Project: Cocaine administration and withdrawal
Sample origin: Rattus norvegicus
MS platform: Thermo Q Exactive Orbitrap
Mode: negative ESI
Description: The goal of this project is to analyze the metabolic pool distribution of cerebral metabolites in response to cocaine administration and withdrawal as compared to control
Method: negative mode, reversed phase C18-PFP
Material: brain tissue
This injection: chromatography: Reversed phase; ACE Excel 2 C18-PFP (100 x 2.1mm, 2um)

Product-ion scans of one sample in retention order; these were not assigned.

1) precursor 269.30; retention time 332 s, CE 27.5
[211.05,1]
[223.42,1]
[224.99,2]
[237.12,1]
[241.26,1]
[242.52,2]
[251.24,24]
[252.29,13]
[269.23,100]

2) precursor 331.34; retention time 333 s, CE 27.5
[313.40,100]
[314.32,16]
[331.36,4]

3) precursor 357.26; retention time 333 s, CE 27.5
[259.21,11]
[279.32,6]
[313.27,100]
[314.33,8]
[339.30,13]
[340.30,4]

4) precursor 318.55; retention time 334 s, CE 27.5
[297.56,16]
[298.60,100]
[299.41,22]
[304.04,4]
[318.65,5]

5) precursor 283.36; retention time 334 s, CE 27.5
[264.28,14]
[265.32,70]
[266.22,8]
[267.16,3]
[283.31,100]

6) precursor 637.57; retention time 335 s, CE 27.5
[295.19,59]
[296.30,21]
[318.50,83]
[319.51,17]
[358.34,8]
[378.69,8]
[505.46,74]
[506.36,100]
[580.45,11]
[581.46,7]
[582.34,6]
[606.69,6]
[609.42,7]
[637.59,20]

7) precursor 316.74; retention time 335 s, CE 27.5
[154.84,5]
[283.02,31]
[285.33,19]
[295.36,3]
[296.79,17]
[297.57,100]

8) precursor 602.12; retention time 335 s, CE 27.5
[255.34,14]
[280.18,11]
[283.39,16]
[295.24,33]
[317.65,18]
[339.34,12]
[366.57,16]
[499.52,89]
[500.65,19]
[526.43,50]
[543.51,100]
[544.61,29]
[574.64,33]
[584.90,13]

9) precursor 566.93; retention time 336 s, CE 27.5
[253.11,52]
[424.36,27]
[448.65,25]
[509.36,27]
[522.50,74]
[523.58,41]
[524.82,100]
[535.14,29]
[537.49,47]
[538.53,30]
[548.62,41]
[549.63,61]
[550.61,83]
[566.73,25]

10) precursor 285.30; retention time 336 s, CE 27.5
[266.24,100]
[267.35,14]
[285.22,23]

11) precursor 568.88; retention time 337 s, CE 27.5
[283.30,100]
[284.30,3]

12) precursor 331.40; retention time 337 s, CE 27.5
[313.28,100]
[314.23,23]
[331.27,5]

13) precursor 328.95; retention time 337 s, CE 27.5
[231.17,4]
[281.37,3]
[283.22,100]
[284.42,6]
[285.25,39]
[293.30,3]
[297.12,3]
[310.60,9]
[311.25,81]
[312.29,3]
[313.20,3]

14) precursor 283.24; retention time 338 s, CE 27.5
[241.59,4]
[265.21,58]
[283.22,100]

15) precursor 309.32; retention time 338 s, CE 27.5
[111.04,8]
[155.20,5]
[168.89,7]
[191.16,19]
[197.29,7]
[208.28,7]
[275.99,5]
[280.22,7]
[281.02,12]
[281.65,14]
[290.29,6]
[291.34,100]
[292.25,17]
[309.39,50]

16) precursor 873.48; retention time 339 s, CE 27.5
[726.65,64]
[741.72,100]
[742.72,8]
[752.64,9]
[811.66,4]

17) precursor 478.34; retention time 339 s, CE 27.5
[281.21,100]

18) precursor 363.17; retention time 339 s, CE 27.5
[271.14,100]
[289.16,58]

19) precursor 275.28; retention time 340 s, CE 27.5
[177.14,11]
[231.18,100]
[257.15,11]

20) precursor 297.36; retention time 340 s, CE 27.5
[183.08,5]
[183.99,2]
[199.08,2]
[210.18,2]
[238.19,2]
[253.18,6]
[267.14,4]
[278.37,6]
[279.23,100]
[280.31,13]
[281.12,5]
[282.84,3]
[294.36,4]
[297.49,30]

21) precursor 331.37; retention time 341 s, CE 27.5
[313.29,100]
[314.28,25]
[331.33,5]

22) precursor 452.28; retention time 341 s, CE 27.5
[196.01,2]
[255.23,100]
[256.23,7]

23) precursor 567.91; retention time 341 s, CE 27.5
[407.29,100]
[433.16,2]
[477.45,3]
[478.59,3]
[506.46,2]
[508.71,2]
[523.70,3]
[524.56,4]
[549.74,3]

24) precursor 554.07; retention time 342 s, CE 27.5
[407.27,100]
[433.34,4]
[508.39,5]

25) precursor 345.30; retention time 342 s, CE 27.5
[313.27,100]
[314.33,21]
[331.28,5]

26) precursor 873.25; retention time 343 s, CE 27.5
[726.72,10]
[741.72,100]

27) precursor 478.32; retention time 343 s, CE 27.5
[281.21,100]
[282.26,5]

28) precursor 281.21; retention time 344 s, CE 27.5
[94.89,3]
[182.24,6]
[189.07,6]
[209.21,4]
[237.28,17]
[238.27,9]
[249.35,6]
[251.23,4]
[253.42,3]
[260.39,4]
[262.19,11]
[263.30,100]
[264.27,21]
[281.26,58]

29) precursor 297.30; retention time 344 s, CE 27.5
[110.94,7]
[175.03,3]
[183.05,8]
[184.11,8]
[189.16,3]
[197.19,4]
[207.65,3]
[213.07,5]
[227.94,4]
[255.26,4]
[266.31,4]
[279.28,100]
[280.21,17]
[297.36,49]

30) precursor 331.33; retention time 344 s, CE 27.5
[313.33,100]
[314.26,23]
[331.30,5]
